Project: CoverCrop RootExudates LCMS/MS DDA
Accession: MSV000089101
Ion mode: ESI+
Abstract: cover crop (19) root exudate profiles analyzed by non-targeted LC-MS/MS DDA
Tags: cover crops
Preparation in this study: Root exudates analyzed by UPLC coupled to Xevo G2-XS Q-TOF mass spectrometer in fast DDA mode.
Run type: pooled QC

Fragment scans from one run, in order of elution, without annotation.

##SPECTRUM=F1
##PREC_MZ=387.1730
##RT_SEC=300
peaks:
98.0772 | 5
99.0583 | 3
107.0484 | 15
113.1246 | 5
135.0815 | 100
143.1073 | 3
173.1075 | 4
174.1448 | 5
179.0426 | 3
198.1066 | 3
200.0534 | 3
219.1263 | 3
226.1967 | 4
227.0868 | 2
241.1333 | 4
255.1197 | 5
259.1532 | 3
267.1401 | 14
270.2131 | 2
288.1635 | 6
302.1791 | 10
305.9019 | 4
306.1748 | 3
306.2069 | 2
309.2269 | 3
323.2369 | 3
327.1721 | 21
328.1749 | 7
330.2053 | 3
343.2317 | 3
344.2045 | 42
370.1733 | 9
370.1883 | 13
370.2064 | 3
371.1773 | 8
387.1717 | 6

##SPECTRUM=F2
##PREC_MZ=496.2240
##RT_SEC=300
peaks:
105.0690 | 21
109.1031 | 20
110.0797 | 19
112.1109 | 100
112.1173 | 48
113.1125 | 23
113.1197 | 13
127.0477 | 24
129.1044 | 14
130.0714 | 16
145.0452 | 20
154.1235 | 12
172.1338 | 17
187.0605 | 16
194.1643 | 24
207.0685 | 14
216.0875 | 21
216.0956 | 19
219.0882 | 15
245.1688 | 38
265.1132 | 14
280.1538 | 28
284.1990 | 12
298.1724 | 38
316.1789 | 90
317.1711 | 28
317.1909 | 39
349.1848 | 79
369.1095 | 13
371.1702 | 14
415.2039 | 17
437.2066 | 14
445.1911 | 18
452.2767 | 15
453.2105 | 13
461.3155 | 14

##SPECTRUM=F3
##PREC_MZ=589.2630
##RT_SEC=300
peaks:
108.0420 | 29
108.0507 | 59
130.1124 | 37
173.0815 | 31
177.1113 | 52
231.1850 | 43
243.0058 | 87
268.1394 | 42
275.1701 | 72
275.1856 | 100
291.1683 | 43
306.0945 | 51
315.0872 | 35
329.1136 | 31
335.1781 | 40
337.0680 | 47
382.9400 | 42
395.1152 | 30
397.1768 | 31
405.1243 | 30
418.9381 | 30
418.9706 | 38
427.1927 | 31
435.2342 | 53
441.1969 | 41
447.5461 | 35
466.2116 | 38
479.2368 | 67
491.7459 | 40
502.0990 | 35
503.1571 | 52
524.8567 | 36
531.2480 | 57
532.1955 | 63
545.0375 | 45
549.2045 | 48

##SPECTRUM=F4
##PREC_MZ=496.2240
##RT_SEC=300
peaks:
58.0724 | 13
112.1104 | 72
114.0917 | 14
136.0680 | 13
145.0568 | 48
169.0956 | 16
172.1337 | 54
187.0607 | 15
214.1472 | 21
228.1349 | 13
237.1627 | 14
245.1416 | 16
245.1655 | 26
247.1591 | 16
263.0256 | 14
272.1989 | 14
276.7210 | 13
280.1645 | 14
285.1785 | 24
298.1637 | 25
316.1769 | 100
339.0463 | 14
349.1963 | 23
352.1026 | 16
353.0720 | 37
374.2297 | 29
375.4244 | 52
379.2163 | 16
386.2416 | 13
403.2011 | 15
413.0439 | 27
415.1777 | 13
419.2232 | 17
442.1534 | 22
448.7472 | 19
479.2948 | 16

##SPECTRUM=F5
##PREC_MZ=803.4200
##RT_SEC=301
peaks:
103.0432 | 1
195.0391 | 1
217.0914 | 1
223.0442 | 2
231.1448 | 1
311.0793 | 1
324.1277 | 1
365.1938 | 1
403.1336 | 1
510.6160 | 1
531.2413 | 1
542.1186 | 1
558.3319 | 1
656.2036 | 1
671.0825 | 1
724.3538 | 1
724.4374 | 1
724.4564 | 1
730.1528 | 1
742.1870 | 1
747.3859 | 1
783.7029 | 1
797.8158 | 1
803.4256 | 100

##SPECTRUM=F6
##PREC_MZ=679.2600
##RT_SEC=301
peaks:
337.0672 | 12
365.1939 | 100
366.1960 | 16
366.2106 | 4

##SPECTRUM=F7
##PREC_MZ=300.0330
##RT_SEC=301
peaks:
105.0367 | 5
134.0349 | 8
166.0337 | 4
167.0342 | 10
173.0625 | 6
185.0844 | 6
185.0917 | 8
190.0248 | 5
197.0653 | 9
201.0572 | 5
202.0574 | 5
213.0594 | 7
215.0688 | 8
218.1500 | 5
219.0458 | 6
225.0535 | 11
226.0705 | 4
228.0396 | 13
229.0506 | 100
229.0621 | 22
230.0538 | 6
230.0648 | 7
239.0363 | 5
243.0659 | 53
244.0780 | 6
254.0574 | 28
254.0715 | 5
255.0730 | 7
257.0453 | 90
258.0452 | 11
271.0611 | 20
281.0453 | 18
281.0571 | 10
282.0497 | 6
283.0648 | 10
285.0409 | 24

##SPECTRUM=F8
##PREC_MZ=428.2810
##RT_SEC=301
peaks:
100.1130 | 6
112.0748 | 6
112.1145 | 12
113.0710 | 5
114.0915 | 100
135.0419 | 6
148.0818 | 5
153.0619 | 8
157.1070 | 5
179.0748 | 5
191.1420 | 6
226.1956 | 5
227.1767 | 31
227.1875 | 8
228.1558 | 16
228.1799 | 5
240.2048 | 6
241.0761 | 5
257.1063 | 5
268.0633 | 5
269.1966 | 6
270.9738 | 4
279.2170 | 8
296.1559 | 6
302.7664 | 11
310.1704 | 5
318.1970 | 9
346.0941 | 5
347.1435 | 9
347.1738 | 6
362.6935 | 8
382.2481 | 5
382.2976 | 5
400.1879 | 5
410.2274 | 9
410.2588 | 5

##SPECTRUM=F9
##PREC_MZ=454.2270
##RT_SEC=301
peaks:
86.0993 | 4
93.9901 | 3
104.1062 | 23
104.1138 | 10
140.0755 | 4
140.1472 | 3
143.9714 | 3
151.1304 | 4
183.1086 | 4
184.0762 | 100
188.1679 | 4
192.1035 | 3
227.1420 | 3
232.1384 | 5
245.1646 | 3
266.2053 | 3
278.1634 | 5
289.1896 | 3
318.1808 | 3
318.9934 | 5
322.1063 | 3
336.2505 | 4
365.1550 | 3
372.1791 | 3
372.2333 | 4
373.1965 | 4
373.2727 | 4
378.9871 | 3
383.3076 | 3
390.1735 | 3
392.1961 | 4
403.7344 | 3
411.2003 | 4
436.2675 | 10
436.3122 | 7
437.2296 | 3

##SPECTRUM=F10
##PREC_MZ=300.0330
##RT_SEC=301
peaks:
69.0423 | 6
110.0645 | 9
119.0870 | 5
134.0360 | 8
137.0233 | 6
185.0825 | 14
198.0670 | 18
201.0512 | 8
201.0611 | 9
202.1301 | 8
208.0593 | 8
213.0604 | 8
218.1237 | 10
219.0491 | 6
225.0577 | 9
226.0605 | 12
228.0430 | 18
228.0514 | 10
229.0493 | 100
240.0538 | 6
243.0664 | 33
243.0818 | 15
244.0720 | 16
254.0573 | 28
254.0694 | 9
255.0611 | 10
256.0680 | 7
257.0482 | 65
258.0555 | 7
269.0378 | 6
271.0609 | 10
281.0430 | 8
282.0520 | 8
283.0549 | 9
285.0393 | 28
286.0388 | 7

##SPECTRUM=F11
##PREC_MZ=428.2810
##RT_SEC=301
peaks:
93.0747 | 12
112.1129 | 17
114.0862 | 32
114.0936 | 63
114.1015 | 18
126.0613 | 8
131.1184 | 17
133.1081 | 29
147.0713 | 11
149.0212 | 16
156.0705 | 17
166.0517 | 11
166.1289 | 12
170.1495 | 14
183.0977 | 19
195.1319 | 11
204.1359 | 10
210.1520 | 11
220.0542 | 12
227.1676 | 18
227.1837 | 38
228.1607 | 10
228.1727 | 13
244.2058 | 9
252.1387 | 12
287.1940 | 18
311.1916 | 11
347.0043 | 13
347.2062 | 16
370.1957 | 13
384.2037 | 10
385.6801 | 22
388.1330 | 10
410.2962 | 11
411.2108 | 9
428.2751 | 100

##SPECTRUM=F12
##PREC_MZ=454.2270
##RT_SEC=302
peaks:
104.1027 | 33
104.1096 | 55
105.1118 | 11
112.1130 | 27
112.1192 | 11
124.9929 | 11
149.0250 | 16
155.1359 | 10
172.1312 | 9
179.0417 | 21
182.1539 | 9
184.0729 | 100
223.1475 | 12
230.1674 | 9
245.1660 | 9
253.1457 | 9
275.0638 | 8
275.2091 | 11
277.1388 | 12
278.1380 | 10
285.1794 | 8
286.1788 | 8
288.7864 | 11
293.1741 | 22
330.2369 | 9
336.2228 | 17
347.2191 | 12
398.7666 | 13
405.2410 | 11
409.2637 | 10
426.2378 | 9
436.2307 | 9
436.2518 | 13
436.2665 | 11
437.2908 | 11
454.2246 | 19

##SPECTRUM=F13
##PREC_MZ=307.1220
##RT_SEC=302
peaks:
81.0703 | 37
91.0532 | 28
107.0877 | 50
109.1031 | 53
119.0896 | 37
120.0424 | 25
125.0842 | 46
135.0776 | 39
143.0790 | 26
144.1018 | 31
145.1007 | 70
147.1116 | 27
149.0975 | 48
160.1213 | 26
161.0931 | 22
173.0939 | 31
173.1328 | 51
178.0338 | 23
190.0049 | 44
199.1436 | 25
201.1254 | 37
205.1268 | 51
206.1238 | 28
207.1427 | 23
207.1558 | 25
215.1917 | 23
219.1377 | 61
223.0544 | 38
225.1697 | 41
226.1545 | 100
229.0633 | 38
267.1561 | 23
277.1007 | 23
289.1363 | 25
289.1510 | 78
289.2256 | 25

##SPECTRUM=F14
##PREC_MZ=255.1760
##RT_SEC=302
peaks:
83.0862 | 46
86.0988 | 7
93.0733 | 14
95.0880 | 19
97.0701 | 5
98.0987 | 12
100.1180 | 33
110.0967 | 67
111.0454 | 11
111.0749 | 11
111.0810 | 16
113.0357 | 4
116.0572 | 5
121.0609 | 6
121.0665 | 7
128.0767 | 9
128.1069 | 16
128.1160 | 18
130.9490 | 5
138.0933 | 100
139.0783 | 35
139.0932 | 8
144.0912 | 8
150.9670 | 5
151.0734 | 5
155.1209 | 10
156.1036 | 18
159.1197 | 5
175.1229 | 4
182.1599 | 6
184.0744 | 6
199.0740 | 4
212.0558 | 8
213.0853 | 4
224.0590 | 9
240.0436 | 7

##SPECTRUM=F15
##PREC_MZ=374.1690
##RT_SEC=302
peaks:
74.0623 | 16
88.0753 | 8
100.0745 | 25
102.0590 | 8
112.0964 | 10
112.1171 | 17
128.0771 | 19
133.0662 | 17
135.0784 | 100
135.0886 | 54
136.0846 | 11
146.0770 | 21
146.0840 | 21
161.0727 | 9
164.0746 | 8
203.0797 | 8
204.9802 | 8
207.0619 | 9
207.0825 | 13
211.1534 | 9
218.0958 | 8
229.1369 | 10
232.1051 | 8
240.1228 | 17
244.0694 | 8
248.1098 | 8
267.1409 | 57
275.0947 | 8
302.1197 | 12
315.1802 | 11
328.1859 | 49
328.2002 | 55
329.1994 | 29
356.1581 | 8
356.2503 | 18
357.2213 | 8

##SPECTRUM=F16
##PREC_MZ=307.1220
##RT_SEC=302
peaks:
55.0619 | 44
83.0650 | 30
83.0881 | 34
91.0553 | 49
95.0828 | 52
98.0973 | 34
103.0397 | 49
107.0869 | 51
112.1108 | 36
119.0819 | 50
121.0973 | 31
131.0803 | 38
131.0897 | 32
135.0520 | 30
149.0292 | 31
159.1133 | 54
166.0852 | 42
176.1485 | 39
178.0924 | 65
180.1024 | 50
190.9969 | 34
191.1099 | 43
203.1032 | 39
207.1205 | 49
207.1478 | 35
225.0833 | 57
225.1662 | 37
225.1897 | 32
226.1652 | 40
229.1215 | 35
233.1430 | 34
247.1431 | 34
249.0947 | 38
249.1155 | 43
253.0817 | 49
289.1431 | 100

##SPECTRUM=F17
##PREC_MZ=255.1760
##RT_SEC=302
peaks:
55.0563 | 5
67.0625 | 13
69.0440 | 4
81.0706 | 6
83.0851 | 18
91.0558 | 7
93.0770 | 5
95.0831 | 8
95.0921 | 5
98.0996 | 5
100.1123 | 11
105.0498 | 9
110.0961 | 33
110.1041 | 7
111.0435 | 9
111.0511 | 5
111.0795 | 24
111.0879 | 10
112.0873 | 4
127.0096 | 4
128.1010 | 6
128.1084 | 15
138.0920 | 100
139.0679 | 5
139.0738 | 15
139.0805 | 17
139.1000 | 8
157.1149 | 5
160.1205 | 4
172.0766 | 4
173.0643 | 5
174.0965 | 6
200.1172 | 4
210.1797 | 5
226.9951 | 4
238.1627 | 6

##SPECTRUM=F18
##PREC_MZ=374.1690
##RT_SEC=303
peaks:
83.0848 | 7
100.0765 | 17
107.0493 | 14
107.0579 | 12
131.0884 | 6
133.0740 | 6
135.0766 | 50
135.0836 | 100
136.0847 | 14
146.0760 | 6
146.0831 | 14
147.0833 | 8
173.1010 | 6
241.1384 | 7
246.1271 | 7
247.1598 | 6
247.1962 | 6
267.1410 | 32
268.1426 | 6
275.0503 | 6
275.1526 | 22
275.1830 | 11
276.1604 | 9
288.2431 | 9
292.1110 | 10
292.1711 | 6
293.0946 | 8
293.1191 | 7
297.1698 | 6
310.1772 | 7
314.1809 | 7
328.1816 | 28
328.1935 | 75
329.2039 | 23
334.1643 | 8
357.2377 | 7

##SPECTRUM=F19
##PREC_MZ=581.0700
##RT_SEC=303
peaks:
121.0917 | 31
200.9045 | 28
215.0411 | 33
226.1778 | 28
274.0485 | 32
295.0596 | 36
296.0666 | 33
301.1255 | 28
308.1595 | 27
403.0917 | 49
408.1064 | 32
419.0659 | 33
431.0869 | 71
440.2776 | 38
443.1016 | 43
465.1075 | 28
471.2740 | 51
476.1040 | 38
493.0830 | 34
495.2159 | 33
509.8812 | 34
517.2858 | 47
521.0897 | 43
535.1016 | 99
541.2202 | 72
544.0139 | 74
549.0835 | 63
550.0781 | 42
550.2918 | 30
553.2861 | 28
563.0909 | 34
563.1138 | 100
564.1128 | 42
572.9378 | 35
574.2583 | 28
581.0636 | 28

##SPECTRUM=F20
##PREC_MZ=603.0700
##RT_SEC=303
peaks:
109.9805 | 59
196.0950 | 47
275.0483 | 71
277.1948 | 43
282.1468 | 49
288.1607 | 100
294.0633 | 43
313.0980 | 46
333.1697 | 71
344.1810 | 51
354.1261 | 60
357.1994 | 77
363.1178 | 43
375.2495 | 41
418.2616 | 51
463.1965 | 90
484.3523 | 46
492.3265 | 43
515.1584 | 66
516.1504 | 51
518.7567 | 50
519.2703 | 41
522.2073 | 43
539.2229 | 59
543.2125 | 51
544.3066 | 64
550.3359 | 40
557.2415 | 44
560.3083 | 84
565.9442 | 41
584.6110 | 67
585.3533 | 61
586.3488 | 73
587.4280 | 53

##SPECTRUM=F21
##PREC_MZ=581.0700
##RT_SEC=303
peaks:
114.0612 | 44
118.0680 | 42
127.0464 | 59
207.0772 | 49
247.0730 | 70
268.1655 | 41
282.1661 | 42
287.0480 | 52
287.0588 | 100
295.0614 | 91
296.0636 | 56
359.1661 | 41
373.1840 | 40
417.0878 | 49
419.0739 | 93
420.1019 | 71
445.0829 | 67
445.1029 | 97
460.2393 | 57
469.0922 | 51
471.0844 | 41
505.1018 | 56
521.0792 | 70
524.2729 | 63
532.0707 | 47
535.0828 | 42
535.1129 | 81
537.1188 | 63
546.2913 | 52
548.0856 | 91
549.0927 | 79
550.0962 | 79
563.1156 | 50
564.2798 | 51
566.0878 | 71
568.4935 | 48

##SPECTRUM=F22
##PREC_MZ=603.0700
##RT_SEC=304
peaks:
103.0421 | 48
122.0269 | 62
227.1888 | 62
265.1119 | 55
270.1357 | 66
331.1496 | 77
335.1950 | 55
353.1003 | 65
397.7989 | 78
429.0822 | 49
440.6794 | 51
456.2333 | 52
457.2507 | 60
463.1649 | 63
469.2206 | 92
474.2335 | 100
477.1622 | 77
492.0488 | 63
502.2755 | 52
503.3515 | 51
515.1909 | 63
522.2291 | 58
551.1992 | 55
555.1816 | 49
586.0969 | 58
586.2684 | 83
586.3675 | 62
588.8486 | 48
591.2048 | 63
594.7295 | 58
594.7837 | 55

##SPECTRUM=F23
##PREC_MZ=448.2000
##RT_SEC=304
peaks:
101.0626 | 15
112.1154 | 18
112.1205 | 20
114.0933 | 17
135.0795 | 18
137.0649 | 10
147.0512 | 11
149.0947 | 11
151.0385 | 23
152.0424 | 19
152.0551 | 11
181.0746 | 10
206.1774 | 27
227.1388 | 13
231.1862 | 20
255.1540 | 11
266.1164 | 29
286.0791 | 18
289.1409 | 15
291.1732 | 12
300.1156 | 18
303.1530 | 12
314.1768 | 11
320.2222 | 16
333.1937 | 20
366.1139 | 16
370.2275 | 13
387.9742 | 17
404.2149 | 16
404.3235 | 22
404.3415 | 47
430.3176 | 11
431.2590 | 13
431.2945 | 100
432.3073 | 35
443.3858 | 12

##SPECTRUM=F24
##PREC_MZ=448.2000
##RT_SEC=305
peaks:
97.0253 | 26
112.1181 | 24
113.1143 | 45
114.1016 | 29
123.0391 | 50
123.0463 | 32
124.0522 | 38
138.0569 | 41
144.0980 | 24
151.0378 | 34
152.0438 | 39
166.0669 | 29
193.0884 | 29
194.0865 | 23
205.0864 | 36
247.1570 | 23
256.0837 | 36
282.1789 | 43
285.0772 | 22
332.1635 | 22
332.7498 | 30
341.2278 | 23
349.1449 | 27
359.1602 | 36
360.1950 | 25
366.1103 | 27
367.0473 | 23
375.1997 | 30
404.3322 | 34
405.3320 | 34
430.3008 | 46
431.2827 | 100
431.3054 | 23
433.2142 | 41
438.3499 | 34
448.1940 | 82

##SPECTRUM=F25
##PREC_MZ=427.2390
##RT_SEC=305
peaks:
112.1082 | 89
114.0902 | 39
144.0919 | 41
147.1198 | 36
173.0544 | 75
209.1790 | 64
214.1317 | 44
214.1922 | 62
218.1174 | 80
225.0742 | 37
225.0820 | 63
225.1009 | 74
240.0918 | 47
241.0832 | 72
253.1466 | 39
255.1814 | 38
269.2087 | 54
276.2347 | 46
278.8166 | 57
307.1910 | 39
321.2126 | 82
321.2357 | 42
346.2130 | 44
351.1913 | 40
356.0356 | 44
367.1685 | 40
369.1550 | 39
383.1473 | 59
387.1174 | 73
390.8757 | 47
391.2309 | 64
391.2505 | 82
409.1978 | 100
409.2298 | 82
409.2546 | 96
418.2108 | 39

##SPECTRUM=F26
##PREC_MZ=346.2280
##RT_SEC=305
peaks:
60.0438 | 100
99.0788 | 36
107.0551 | 35
109.0372 | 37
109.1015 | 58
112.1138 | 36
115.0554 | 39
116.0689 | 75
116.0806 | 34
119.0844 | 34
125.0978 | 40
142.1192 | 32
155.1009 | 46
155.1113 | 55
163.0975 | 39
165.0733 | 34
190.1628 | 34
196.1326 | 57
203.0838 | 34
221.1372 | 61
229.0578 | 39
231.1084 | 49
233.1383 | 36
248.0508 | 41
259.0635 | 34
264.1821 | 40
265.1541 | 48
265.1687 | 38
268.2221 | 64
268.2350 | 64
272.2194 | 39
273.0815 | 69
286.2354 | 86
288.1488 | 45
325.0280 | 40
328.2367 | 61

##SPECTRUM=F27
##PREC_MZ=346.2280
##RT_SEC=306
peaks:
83.0869 | 19
96.0859 | 49
109.1035 | 81
116.0721 | 100
123.0845 | 26
136.0456 | 25
136.0573 | 20
142.1263 | 42
143.1138 | 22
149.0146 | 23
149.0230 | 30
155.0756 | 19
155.1040 | 44
164.1529 | 24
165.0660 | 18
165.0765 | 23
174.0852 | 26
183.0806 | 19
196.1315 | 35
207.0667 | 27
215.0482 | 23
219.1541 | 23
236.1916 | 20
246.1442 | 26
265.1202 | 21
265.1627 | 76
268.2343 | 24
269.2278 | 18
274.1733 | 19
274.2384 | 18
284.1218 | 23
287.2529 | 19
327.0981 | 52
328.2666 | 19
329.2649 | 30
342.1678 | 19

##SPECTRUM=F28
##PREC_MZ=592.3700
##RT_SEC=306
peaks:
85.0878 | 4
87.0453 | 6
87.0503 | 6
89.0600 | 13
133.0873 | 100
173.1031 | 6
177.1037 | 10
177.1150 | 25
178.1215 | 7
206.1144 | 6
207.0809 | 6
221.1380 | 5
231.1640 | 7
239.1480 | 5
245.1048 | 5
265.1675 | 6
275.1880 | 4
283.1703 | 5
283.1786 | 10
328.2238 | 4
348.2078 | 5
424.6924 | 5
450.2404 | 5
454.9173 | 7
469.3021 | 5
516.6996 | 5
538.3387 | 5
547.1772 | 5
547.2573 | 4
571.1971 | 5
575.3333 | 6
575.3644 | 23
576.3438 | 8
576.3705 | 10
576.3959 | 4
584.9108 | 6

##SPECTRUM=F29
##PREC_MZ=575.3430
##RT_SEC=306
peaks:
89.0611 | 90
95.0504 | 14
99.0427 | 17
99.0529 | 14
99.0798 | 37
113.1021 | 14
120.0871 | 23
121.0701 | 18
131.0655 | 11
131.0736 | 11
133.0879 | 100
134.0832 | 11
134.0878 | 18
135.0520 | 15
143.1064 | 15
161.0831 | 19
175.0490 | 15
177.1093 | 27
177.1169 | 36
215.1427 | 17
283.1748 | 14
315.1213 | 13
321.2709 | 14
324.1263 | 14
324.7682 | 14
335.9907 | 18
345.1285 | 12
412.1955 | 24
416.2129 | 11
426.3123 | 11
493.1716 | 11
504.8049 | 12
541.2731 | 15
547.1169 | 27
557.2664 | 11
557.2922 | 14

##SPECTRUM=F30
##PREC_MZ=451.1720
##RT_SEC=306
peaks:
104.1003 | 6
105.0427 | 6
112.1113 | 8
112.1205 | 6
121.0287 | 8
127.0532 | 5
139.0574 | 5
142.9488 | 12
149.0264 | 19
149.1234 | 6
166.1266 | 7
189.0614 | 6
191.9942 | 6
197.0842 | 5
207.0685 | 24
220.9552 | 6
253.0615 | 5
283.0783 | 7
289.1423 | 100
290.1506 | 12
291.0937 | 5
294.1991 | 5
317.1439 | 6
363.0341 | 5
363.1886 | 10
368.9831 | 8
385.1964 | 5
389.6521 | 16
394.1357 | 6
395.1207 | 7
416.1447 | 8
424.1938 | 7
433.1157 | 5
434.2606 | 8
434.2955 | 5
440.3671 | 6

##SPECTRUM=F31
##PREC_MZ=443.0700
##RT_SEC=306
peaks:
113.0462 | 3
133.0892 | 2
137.0856 | 2
149.0210 | 3
207.0716 | 5
229.0484 | 5
255.1246 | 3
269.0450 | 3
281.0450 | 100
282.0481 | 11
282.0675 | 4
333.2030 | 3
367.0460 | 3

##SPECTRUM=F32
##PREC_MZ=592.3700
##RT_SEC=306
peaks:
89.0590 | 21
99.0798 | 8
99.0844 | 20
133.0842 | 93
133.0908 | 44
134.0978 | 14
144.1122 | 8
149.0273 | 8
153.0413 | 9
163.0996 | 8
167.0821 | 8
174.1509 | 7
175.0956 | 18
177.1118 | 51
185.1513 | 9
215.1104 | 9
221.1424 | 22
231.1644 | 9
239.1443 | 8
283.1719 | 11
293.2039 | 9
313.1110 | 16
429.1890 | 10
437.7178 | 9
446.1499 | 11
450.2249 | 8
462.2823 | 12
468.2273 | 8
470.1832 | 8
497.1781 | 8
533.2151 | 10
548.1514 | 11
549.3598 | 8
575.2626 | 14
575.3734 | 100
592.3762 | 37

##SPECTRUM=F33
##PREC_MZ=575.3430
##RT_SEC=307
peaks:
87.0437 | 10
89.0584 | 51
89.0637 | 73
90.0675 | 10
97.0345 | 13
99.0817 | 16
133.0860 | 100
133.0945 | 54
143.1151 | 13
177.1172 | 42
178.1125 | 9
192.1121 | 8
208.1019 | 9
211.0642 | 8
221.1344 | 8
239.1481 | 12
261.0803 | 14
269.0814 | 9
275.1837 | 9
283.1744 | 9
283.2430 | 8
311.1427 | 8
321.1835 | 9
337.2229 | 7
344.1578 | 7
400.1306 | 7
403.1696 | 8
414.0844 | 11
432.1223 | 7
444.1037 | 12
447.2451 | 7
450.2563 | 13
453.1902 | 9
525.5238 | 8
558.1774 | 9
558.3074 | 8

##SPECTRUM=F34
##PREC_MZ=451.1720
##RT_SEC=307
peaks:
70.0643 | 4
112.1138 | 5
138.0572 | 6
152.0990 | 3
204.9882 | 5
207.0658 | 4
213.1123 | 5
218.1258 | 4
220.9608 | 4
234.1542 | 5
234.1832 | 3
245.0457 | 6
248.1205 | 6
272.0848 | 8
272.1456 | 4
289.1433 | 100
290.1361 | 9
296.7030 | 4
305.1021 | 4
306.2135 | 5
307.1666 | 7
318.0635 | 4
325.0410 | 4
327.9658 | 5
332.1207 | 4
351.0874 | 4
369.9675 | 4
370.2727 | 4
377.1405 | 6
396.1147 | 4
403.1016 | 4
408.2018 | 6
420.4814 | 4
433.2220 | 5
434.2442 | 5
436.1775 | 4

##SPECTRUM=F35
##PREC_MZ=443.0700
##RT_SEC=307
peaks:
70.0635 | 2
112.1158 | 6
114.0957 | 4
140.1154 | 2
147.0591 | 3
160.9836 | 2
176.1267 | 2
204.9810 | 2
207.0783 | 6
217.0990 | 2
219.0264 | 3
220.1669 | 2
229.0542 | 10
251.1302 | 3
257.0680 | 3
263.0351 | 2
264.9415 | 3
269.0293 | 2
269.0423 | 5
270.0517 | 4
271.1512 | 4
279.7027 | 2
281.0450 | 100
282.0465 | 8
282.0622 | 4
290.2282 | 2
299.0508 | 2
307.1721 | 2
353.0051 | 2
354.0003 | 2
360.1245 | 2
373.2588 | 2
423.1631 | 3
425.2260 | 2
425.2715 | 4

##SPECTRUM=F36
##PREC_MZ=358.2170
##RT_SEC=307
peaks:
83.0885 | 3
107.0900 | 3
109.0629 | 3
122.0623 | 6
123.0760 | 3
133.0744 | 100
133.0815 | 57
134.0794 | 14
134.0898 | 3
138.0649 | 2
140.1439 | 3
155.0881 | 7
164.1191 | 4
166.0654 | 5
176.0803 | 5
176.0995 | 2
187.0823 | 3
188.1121 | 3
195.9804 | 10
201.1392 | 3
205.0110 | 2
214.1454 | 4
214.1551 | 8
215.1553 | 4
241.1127 | 3
241.1423 | 3
258.1635 | 4
259.1582 | 3
260.0827 | 3
276.1951 | 3
277.1593 | 3
287.1383 | 3
287.1780 | 4
288.1408 | 3
297.0740 | 3
317.2101 | 5

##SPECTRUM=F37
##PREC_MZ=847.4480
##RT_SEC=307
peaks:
262.0785 | 1
314.0733 | 1
465.1295 | 1
465.7202 | 1
482.8552 | 2
550.6461 | 1
565.1357 | 1
683.4081 | 1
699.2936 | 1
747.3995 | 1
753.8023 | 1
762.0819 | 1
768.4184 | 1
811.3769 | 1
829.3597 | 1
830.2891 | 2
838.7997 | 1
839.5321 | 1
840.3168 | 1
842.4987 | 1
847.4506 | 100

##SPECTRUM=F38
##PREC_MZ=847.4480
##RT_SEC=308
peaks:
203.0909 | 1
215.1484 | 1
253.0903 | 1
372.2087 | 1
402.9026 | 1
469.6653 | 1
534.6140 | 1
551.6956 | 1
553.6447 | 1
564.6986 | 1
575.0958 | 1
622.3364 | 1
698.4540 | 1
766.9231 | 1
787.4064 | 1
790.7709 | 1
807.3922 | 1
825.8554 | 1
829.4944 | 1
830.3534 | 1
830.7867 | 1
847.4523 | 100

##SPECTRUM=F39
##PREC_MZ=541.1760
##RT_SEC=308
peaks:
114.0888 | 20
114.0954 | 16
184.1331 | 7
209.1694 | 12
210.1525 | 12
226.1923 | 11
227.1750 | 18
227.1857 | 13
228.1644 | 24
228.1845 | 5
264.1385 | 10
266.2144 | 12
283.2404 | 14
301.2665 | 6
323.2288 | 8
341.2402 | 14
392.2928 | 6
393.2003 | 32
393.2127 | 100
394.2096 | 24
394.2841 | 6
396.3294 | 9
397.3008 | 9
397.3176 | 20
410.3013 | 16
410.3134 | 19
411.2883 | 11
411.3034 | 12
413.3577 | 6
483.2235 | 9
523.3461 | 6
523.3799 | 24
523.3953 | 34
524.1045 | 5
524.3892 | 14
541.1754 | 11

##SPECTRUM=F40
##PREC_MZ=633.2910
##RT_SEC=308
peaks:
112.1186 | 88
119.0490 | 39
120.0829 | 36
176.0970 | 47
207.0634 | 40
212.1483 | 57
223.1380 | 60
267.0837 | 100
275.0518 | 74
288.1470 | 57
319.2361 | 53
327.1617 | 42
333.0812 | 39
351.0876 | 51
360.0582 | 61
382.0742 | 49
383.2083 | 47
388.0940 | 57
391.2494 | 60
413.0844 | 85
413.2333 | 39
414.0846 | 62
417.6831 | 42
425.7242 | 43
434.2222 | 39
438.2178 | 46
438.8923 | 38
488.2467 | 81
516.6201 | 47
552.7039 | 38
590.0749 | 51
616.2096 | 58
